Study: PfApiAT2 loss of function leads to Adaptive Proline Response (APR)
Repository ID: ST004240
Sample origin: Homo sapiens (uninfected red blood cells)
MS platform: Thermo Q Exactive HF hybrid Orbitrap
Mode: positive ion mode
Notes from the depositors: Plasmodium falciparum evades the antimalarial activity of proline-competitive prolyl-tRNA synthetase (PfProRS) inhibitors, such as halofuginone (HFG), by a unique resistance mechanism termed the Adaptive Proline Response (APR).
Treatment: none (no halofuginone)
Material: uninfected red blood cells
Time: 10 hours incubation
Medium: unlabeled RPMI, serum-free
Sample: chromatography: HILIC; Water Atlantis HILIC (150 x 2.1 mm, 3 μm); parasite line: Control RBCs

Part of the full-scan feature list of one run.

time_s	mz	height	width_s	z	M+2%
288	102.128	8.0e5	4	-	-
288	97.028	5.6e5	9	-	-
288	144.174	2.4e5	8	-	-
288	367.237	3.4e5	3	1	-
289	298.310	1.2e6	9	1	-
289	127.039	1.1e6	3	-	-
289	218.211	4.2e5	10	-	-
289	124.087	1.6e6	3	-	-
289	144.982	1.1e6	35	1	49
289	228.268	1.0e6	10	-	-
289	134.045	9.1e5	6	-	-
289	177.050	5.4e5	6	-	-
289	239.148	5.3e5	14	-	-
289	499.056	3.3e5	10	-	-
289	497.059	3.0e5	2	-	-
289	501.053	2.9e5	2	-	-
290	169.069	1.0e6	8	1	-
291	102.128	1.1e6	3	-	-
291	109.084	6.0e5	10	-	-
291	83.060	5.3e5	8	-	-
292	214.100	2.7e5	9	-	-
292	122.097	9.0e5	4	1	-
292	127.039	7.7e5	2	-	-
292	158.096	6.9e5	4	1	-
292	144.138	2.7e5	10	-	-
292	300.325	2.4e5	9	-	-
293	122.097	1.2e6	3	-	-
294	146.154	6.2e5	10	-	-
294	189.087	2.7e5	7	-	-
295	175.071	8.2e5	7	-	-
295	287.236	3.0e5	2	1	-
295	459.250	2.6e5	3	-	-
295	577.519	2.6e6	2	1	8
295	145.049	2.1e6	2	-	-
295	742.537	2.0e6	2	1	17
295	603.534	2.0e6	2	1	-
295	599.503	1.8e6	2	1	-
295	718.537	1.7e6	3	1	-
295	716.520	1.2e6	2	1	-
295	601.519	1.1e6	2	1	-
295	441.239	8.7e5	2	1	-
295	740.521	8.3e5	2	1	-
295	605.550	7.1e5	2	1	11
295	625.518	6.5e5	3	-	-
295	738.505	6.1e5	2	1	-
295	725.509	5.7e5	3	1	13
295	393.239	5.0e5	2	1	-
295	673.478	4.5e5	2	1	-
295	469.271	3.8e5	2	1	-
295	709.515	3.4e5	2	1	-
295	721.478	3.4e5	2	1	-
295	723.493	3.3e5	3	1	-
295	683.499	3.1e5	2	1	-
295	711.530	2.9e5	2	1	-
295	701.508	2.5e5	2	1	-
295	726.541	2.5e5	3	1	-
295	282.279	2.3e5	2	-	-
295	692.521	1.5e6	3	1	12
295	147.076	1.4e6	2	1	-
295	227.033	1.2e6	2	-	-
295	697.478	8.8e5	2	1	-
295	623.502	3.4e5	2	1	-
295	695.462	3.0e5	3	1	-
295	361.273	2.7e5	2	1	-
295	421.271	2.6e5	2	1	-
295	766.535	2.4e5	3	1	-
295	214.081	3.6e5	3	-	-
295	169.049	3.6e5	3	-	-
295	276.074	3.5e5	8	-	-
296	97.029	1.1e6	2	-	-
296	163.060	9.7e5	1	-	-
296	223.081	8.1e5	2	-	-
296	99.044	4.8e5	2	-	-
296	187.060	4.7e5	3	-	-
296	165.087	3.7e5	2	-	-
296	162.076	3.6e5	2	-	-
296	109.029	3.0e5	2	-	-
296	146.053	2.9e5	1	-	-
296	626.521	2.7e5	3	-	-
296	122.081	2.4e5	4	-	-
296	258.118	2.4e5	2	-	-
296	627.533	2.5e6	4	1	12
296	203.052	2.1e6	2	1	-
296	108.081	1.5e6	24	-	-
296	138.043	7.3e5	2	-	-
296	79.021	2.9e5	2	-	-
296	123.081	2.9e5	13	-	-
296	102.128	1.3e6	9	1	-
296	652.151	1.3e6	2	1	35
296	667.184	2.8e5	2	1	-
296	182.104	7.3e5	3	1	-
296	79.021	3.9e5	3	-	-
296	709.205	2.5e5	6	1	-
297	725.241	3.5e5	3	1	31
297	77.467	2.6e5	4	-	-
297	124.087	1.5e6	6	-	-
297	695.213	4.2e5	4	1	-
297	174.055	3.5e5	6	1	-
298	124.087	1.6e6	2	-	-
298	130.159	6.3e5	11	-	-
